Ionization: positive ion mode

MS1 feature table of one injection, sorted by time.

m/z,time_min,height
100.513,7.71,1.0e1
133.106,7.74,1.3e1
143.964,7.74,1.2e1
110.020,7.75,2.3e1
268.087,7.75,1.8e1
483.244,7.75,2.0e1
180.152,7.76,2.1e1
119.091,7.76,1.4e1
279.100,7.77,5.5e1
145.931,7.77,1.6e1
114.972,7.77,1.5e1
197.159,7.78,4.7e1
112.961,7.78,1.2e1
137.136,7.78,1.2e1
102.016,7.78,1.1e1
199.995,7.78,1.0e1
238.071,7.79,5.5e1
267.125,7.79,1.7e1
269.091,7.80,4.7e1
158.008,7.81,2.7e1
186.965,7.82,4.8e1
550.329,7.82,1.8e1
130.014,7.82,1.7e1
114.976,7.82,1.6e1
143.970,7.83,1.3e1
567.322,7.85,3.1e1
154.998,7.85,1.4e1
531.297,7.85,1.2e1
139.992,7.86,1.7e1
171.999,7.87,1.6e1
169.983,7.88,1.7e1
154.994,7.89,2.1e1
184.991,7.90,1.6e1
159.970,7.90,1.2e1
111.990,7.92,2.4e1
112.960,7.92,1.3e1
607.326,7.93,1.1e1
567.330,7.95,3.2e1
182.989,7.95,1.0e1
111.521,7.97,1.5e1
102.016,7.98,1.3e1
141.967,7.99,3.6e1
301.259,7.99,2.7e1
100.510,8.02,2.1e1
159.966,8.02,1.6e1
550.322,8.02,3.3e1
158.007,8.02,3.1e1
257.233,8.03,2.1e1
139.988,8.03,1.7e1
112.963,8.04,1.5e1
130.016,8.04,1.2e1
607.323,8.04,1.1e1
531.308,8.05,2.2e1
111.984,8.07,2.1e1
155.001,8.07,1.4e1
638.250,8.08,3.8e1
115.969,8.09,2.0e1
112.522,8.10,1.2e1
115.969,8.12,2.0e1
169.985,8.12,1.8e1
112.959,8.12,1.1e1
156.968,8.12,1.0e1
139.993,8.13,1.9e1
130.012,8.13,1.6e1
111.988,8.14,3.0e1
241.894,8.15,1.8e1
112.963,8.17,1.4e1
111.986,8.19,2.5e1
111.523,8.19,1.5e1
145.934,8.21,1.4e1
113.018,8.21,1.3e1
258.898,8.22,1.5e1
130.015,8.23,1.5e1
169.981,8.24,2.2e1
156.980,8.25,1.7e1
139.994,8.27,1.7e1
111.523,8.27,1.5e1
117.939,8.27,1.0e1
112.967,8.29,1.6e1
228.202,8.30,3.4e1
115.965,8.30,2.1e1
143.964,8.32,1.4e1
158.008,8.34,2.7e1
141.967,8.35,4.4e1
111.985,8.36,2.8e1
115.970,8.36,2.3e1
159.972,8.38,1.8e1
228.202,8.40,2.5e1
169.983,8.40,1.7e1
130.015,8.44,1.3e1
113.016,8.44,1.3e1
110.021,8.46,3.5e1
171.999,8.46,1.7e1
141.963,8.48,4.4e1
145.932,8.48,1.1e1
112.963,8.49,1.9e1
154.996,8.50,2.2e1
130.011,8.54,1.5e1
143.965,8.54,1.5e1
114.973,8.54,1.0e1
115.972,8.57,2.1e1
139.996,8.57,1.2e1
156.970,8.58,1.2e1
258.895,8.60,1.2e1
112.519,8.61,1.0e1
139.990,8.62,2.2e1
169.981,8.63,1.8e1
102.014,8.65,1.1e1
111.987,8.66,2.8e1
112.961,8.71,1.3e1
159.968,8.72,1.8e1
169.983,8.73,2.0e1
111.520,8.74,1.3e1
113.018,8.74,1.7e1
158.008,8.75,2.7e1
115.969,8.75,2.4e1
141.964,8.77,4.0e1
112.961,8.77,1.4e1
112.020,8.79,4.8e1
111.525,8.79,1.2e1
153.986,8.80,1.1e1
158.007,8.83,2.5e1
145.936,8.83,2.0e1
171.999,8.84,2.0e1
156.971,8.84,1.2e1
154.996,8.85,1.2e1
114.974,8.85,1.0e1
111.988,8.87,2.7e1
141.994,8.87,1.3e1
111.520,8.88,1.1e1
143.964,8.89,1.8e1
241.891,8.90,1.5e1
154.999,8.90,1.5e1
100.012,8.91,1.0e1
130.011,8.92,1.3e1
159.969,8.92,1.3e1
102.015,8.93,1.3e1
169.983,8.96,1.6e1
111.524,8.96,1.6e1
143.968,8.96,1.5e1
115.968,8.97,2.1e1
172.003,8.97,1.8e1
404.220,8.98,1.9e1
156.972,8.98,1.9e1
114.968,8.98,1.1e1
419.238,9.00,2.5e1
466.229,9.00,1.1e1
474.249,9.01,2.8e1
130.014,9.02,1.9e1
114.973,9.03,1.4e1
433.246,9.04,3.6e1
143.965,9.05,1.7e1
141.962,9.06,3.6e1
158.008,9.07,2.7e1
409.173,9.09,4.9e1
143.969,9.10,1.3e1
279.243,9.11,1.1e1
425.147,9.12,2.3e1
410.180,9.13,1.1e1
241.891,9.15,1.7e1
100.511,9.16,1.9e1
139.991,9.16,1.8e1
169.985,9.16,1.7e1
121.068,9.18,2.9e1
419.237,9.18,2.8e1
488.270,9.18,1.0e1
267.130,9.19,2.7e1
425.136,9.22,1.7e1
486.104,9.22,1.5e1
405.207,9.22,1.4e1
110.521,9.23,1.0e1
141.964,9.23,4.4e1
466.232,9.23,2.2e1
409.174,9.24,5.3e1
105.073,9.24,5.3e1
281.104,9.24,2.1e1
154.994,9.24,1.9e1
159.970,9.24,1.4e1
106.075,9.24,1.3e1
404.213,9.25,3.4e1
474.253,9.25,3.2e1
121.069,9.25,2.7e1
433.257,9.26,4.1e1
158.013,9.26,1.8e1
141.966,9.27,4.8e1
410.180,9.28,1.9e1
159.972,9.28,1.5e1
184.994,9.28,1.4e1
171.999,9.29,1.5e1
182.990,9.29,1.5e1
288.303,9.29,1.3e1
115.970,9.29,2.2e1
112.961,9.30,1.9e1
111.985,9.31,2.9e1
158.006,9.33,2.4e1
143.969,9.33,1.3e1
141.002,9.34,1.3e1
156.972,9.37,1.3e1
184.992,9.39,2.0e1
130.010,9.39,1.4e1
